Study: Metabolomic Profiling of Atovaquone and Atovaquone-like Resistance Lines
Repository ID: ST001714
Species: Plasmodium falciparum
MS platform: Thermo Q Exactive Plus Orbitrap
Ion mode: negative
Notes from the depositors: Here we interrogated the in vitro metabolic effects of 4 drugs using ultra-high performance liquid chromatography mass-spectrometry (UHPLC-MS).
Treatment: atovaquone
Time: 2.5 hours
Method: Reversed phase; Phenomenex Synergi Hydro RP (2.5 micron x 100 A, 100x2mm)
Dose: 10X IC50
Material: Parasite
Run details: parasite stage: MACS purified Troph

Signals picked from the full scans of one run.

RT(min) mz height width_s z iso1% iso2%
11.90 449.048 1.2e5 17 - - -
11.91 114.092 1.8e5 5 - - -
11.91 356.104 1.6e5 6 1 23 -
11.91 586.310 1.1e5 10 - - -
11.92 571.087 2.1e5 10 - - -
11.92 162.931 1.5e5 9 - - -
11.94 160.936 4.1e5 11 - - -
11.94 389.027 1.7e5 17 - - -
11.94 204.942 1.3e5 8 - - -
11.95 147.030 3.8e5 8 1 6 -
11.95 197.018 3.8e5 12 1 8 -
11.95 360.141 1.6e5 8 - - -
11.95 161.046 1.4e5 8 - - -
11.95 304.079 1.1e5 12 - - -
11.96 152.072 3.3e5 6 1 8 -
11.96 154.012 1.3e5 12 - - -
11.96 301.036 1.1e5 8 - - -
11.96 153.016 9.2e4 8 - - -
11.97 285.070 2.6e5 10 1 11 -
11.97 243.023 1.2e5 11 - - -
11.97 131.071 1.2e5 13 - - -
11.97 299.050 1.1e5 5 - - -
11.97 159.030 1.1e5 11 - - -
11.97 132.923 1.0e5 19 - - -
11.97 301.065 9.8e4 8 - - -
11.98 187.061 1.3e5 12 - - -
11.98 224.127 1.2e5 11 - - -
11.99 395.043 2.0e5 8 1 10 -
11.99 243.062 1.3e5 8 - - -
11.99 333.026 1.1e5 12 - - -
12.00 279.021 3.3e5 9 1 8 -
12.00 232.995 1.5e5 10 - - -
12.00 204.121 1.1e5 11 - - -
12.01 355.007 1.1e5 9 - - -
12.03 263.007 2.0e5 13 - - -
12.03 183.027 1.7e5 10 - - -
12.04 273.066 2.0e5 11 - - -
12.04 185.082 1.5e5 10 - - -
12.04 598.212 1.5e5 8 - - -
12.04 352.159 1.1e5 8 - - -
12.05 373.307 4.7e5 10 1 20 -
12.05 196.092 1.7e5 11 - - -
12.05 327.038 1.5e5 8 - - -
12.05 229.192 1.5e5 40 1 14 -
12.05 247.174 1.4e5 14 - - -
12.06 197.080 5.0e5 11 - - -
12.06 245.114 3.8e5 7 1 12 -
12.06 213.075 9.0e4 10 - - -
12.07 194.095 5.1e5 11 - - -
12.07 114.092 4.3e5 12 - - -
12.07 151.061 2.7e5 14 - - -
12.07 233.047 2.4e5 6 - - -
12.07 157.051 1.9e5 12 - - -
12.07 261.055 1.7e5 6 - - -
12.07 279.083 1.0e5 7 - - -
12.08 358.126 1.5e5 11 1 18 -
12.08 203.018 1.1e5 17 - - -
12.08 445.083 9.0e4 5 - - -
12.08 249.020 8.9e4 5 - - -
12.09 269.039 3.7e5 6 1 9 -
12.10 229.047 4.4e5 8 1 10 -
12.11 309.058 1.8e5 18 - - -
12.12 159.011 4.4e5 18 - - -
12.12 133.031 1.1e5 5 - - -
12.12 133.001 9.5e4 12 - - -
12.13 133.029 3.1e5 3 - - -
12.13 132.997 1.7e5 3 - - -
12.13 444.210 1.4e5 7 1 17 -
12.13 158.014 1.1e5 17 - - -
12.14 180.016 1.3e5 11 - - -
12.15 331.040 2.5e5 9 - - -
12.16 181.013 5.1e5 11 - - -
12.16 161.006 4.8e5 14 - - -
12.16 267.036 3.5e5 7 1 8 -
12.16 259.043 1.7e5 10 1 11 -
12.16 201.002 1.3e5 5 - - -
12.16 160.010 1.2e5 13 - - -
12.16 311.000 1.1e5 7 - - -
12.16 312.986 1.0e5 14 - - -
12.16 319.947 8.9e4 6 - - -
12.17 230.982 4.5e5 12 1 8 -
12.17 245.947 3.5e5 11 - - -
12.17 243.049 2.6e5 11 1 12 -
12.17 232.940 2.5e5 9 - - -
12.17 154.996 1.7e5 10 - - -
12.17 360.072 9.1e4 7 - - -
12.18 190.973 9.1e4 11 - - -
12.18 236.999 4.2e5 12 1 7 -
12.20 182.046 5.8e5 7 1 10 -
12.20 264.049 2.2e5 7 1 15 -
12.20 123.033 1.3e5 6 - - -
12.22 417.199 2.1e5 7 1 18 -
12.23 129.020 1.3e5 7 - - -
12.24 161.082 1.2e5 18 - - -
12.25 191.093 6.4e5 13 1 9 -
12.25 114.092 2.8e5 26 - - -
12.25 151.061 2.6e5 10 - - -
12.25 167.033 2.0e5 7 - - -
12.25 157.051 9.9e4 5 - - -
12.25 132.999 9.6e4 4 - - -
12.26 178.973 1.3e5 27 - - -
12.27 653.331 9.9e4 8 1 35 -
12.28 243.208 1.0e5 17 - - -
12.30 152.072 2.4e5 7 - - -
12.31 303.229 1.4e5 18 - - -
12.31 310.169 1.1e5 18 - - -
12.31 372.171 1.0e5 33 - - -
12.32 610.271 1.4e5 8 1 33 -
12.32 504.210 8.6e4 6 1 25 -
12.33 185.043 6.2e5 32 - - -
12.33 171.066 3.7e5 12 - - -
12.33 151.061 2.6e5 5 - - -
12.33 171.028 1.6e5 34 - - -
12.33 286.141 1.5e5 6 - - -
12.33 160.936 1.4e5 9 - - -
12.34 282.208 1.5e5 12 1 18 -
12.34 282.169 1.3e5 18 - - -
12.35 296.184 5.3e5 34 1 15 -
12.35 117.019 1.9e5 34 - - -
12.36 155.002 2.4e5 51 - - -
12.37 272.223 1.9e5 16 - - -
12.38 302.100 4.9e5 6 1 12 -
12.38 474.185 3.5e5 7 1 20 -
12.38 440.252 2.4e5 7 1 19 -
12.38 201.169 1.6e5 18 - - -
12.38 173.101 1.1e5 22 - - -
12.38 151.040 1.1e5 9 - - -
12.41 245.114 5.1e5 7 1 12 -
12.41 276.199 3.2e5 33 - - -
12.41 202.988 3.0e5 34 - - -
12.41 210.150 2.8e5 18 1 15 -
12.41 327.038 2.5e5 33 1 12 -
12.41 155.033 2.0e5 35 - - -
12.41 236.971 1.9e5 103 - - -
12.41 201.026 1.6e5 36 - - -
12.41 171.139 1.3e5 151 - - -
12.41 125.061 1.2e5 9 - - -
12.41 147.047 1.2e5 22 - - -
12.41 173.129 1.1e5 34 - - -
12.41 220.996 9.0e4 36 - - -
12.43 204.124 2.7e5 49 1 11 -
12.43 227.104 1.6e5 7 - - -
12.47 274.203 1.5e5 39 - - -
12.47 209.005 1.0e5 30 - - -
12.48 234.976 4.6e5 102 - - -
12.48 251.051 3.8e5 34 - - -
12.48 289.213 2.4e5 49 1 16 -
12.48 217.108 1.8e5 34 1 11 -
12.48 345.276 1.8e5 31 1 21 -
12.48 216.161 1.4e5 32 - - -
12.48 279.083 9.7e4 33 - - -
12.49 299.006 5.2e5 32 1 9 -
12.49 218.006 2.5e5 36 1 20 -
12.49 234.135 1.7e5 41 - - -
12.49 174.114 1.6e5 33 - - -
12.49 219.087 1.1e5 34 - - -
12.49 156.991 1.1e5 47 - - -
12.49 343.260 9.5e4 18 - - -
12.50 246.135 2.0e5 35 - - -
12.50 357.276 1.8e5 25 1 25 -
12.50 305.023 1.6e5 32 - - -
12.50 236.023 1.4e5 7 - - -
12.51 244.192 3.4e5 25 - - -
12.51 191.073 2.0e5 12 - - -
12.51 261.056 1.7e5 6 - - -
12.51 174.041 1.5e5 7 - - -
12.52 150.056 3.4e5 31 - - -
12.52 259.203 1.9e5 16 1 15 -
12.52 235.119 1.3e5 35 1 15 -
12.53 186.114 2.0e5 34 - - -
12.53 127.040 1.3e5 26 - - -
12.55 259.130 3.0e5 7 1 13 -
12.56 175.097 1.0e5 32 - - -
12.56 359.041 1.0e5 6 - - -
12.57 147.066 4.3e5 17 1 7 -
12.57 343.076 4.1e5 7 1 15 -
12.57 283.055 1.1e5 7 - - -
12.61 159.066 5.9e5 19 1 7 -
12.61 135.045 9.8e4 71 - - -
12.61 174.077 9.5e4 10 - - -
12.63 173.045 3.6e5 13 1 9 -
12.63 131.035 2.0e5 15 - - -
12.65 257.078 1.4e5 6 - - -
12.66 186.077 1.0e5 13 - - -
12.67 243.062 2.5e5 6 1 11 -
12.67 157.051 1.5e5 17 - - -
12.67 228.124 1.0e5 14 - - -
12.68 202.109 2.4e5 18 - - -
12.69 112.040 1.9e5 10 - - -
12.69 238.085 1.0e5 13 - - -
12.70 227.090 3.2e5 12 1 11 -
12.70 213.075 1.5e5 33 - - -
12.70 262.130 1.5e5 23 - - -
12.71 161.046 2.2e5 18 - - -
12.71 199.059 1.1e5 25 - - -
12.72 280.132 1.1e5 12 - - -
12.73 211.023 2.1e5 5 - - -
12.73 248.999 1.8e5 5 - - -
12.74 227.017 2.5e5 5 1 8 -
12.74 242.982 2.1e5 5 - - -
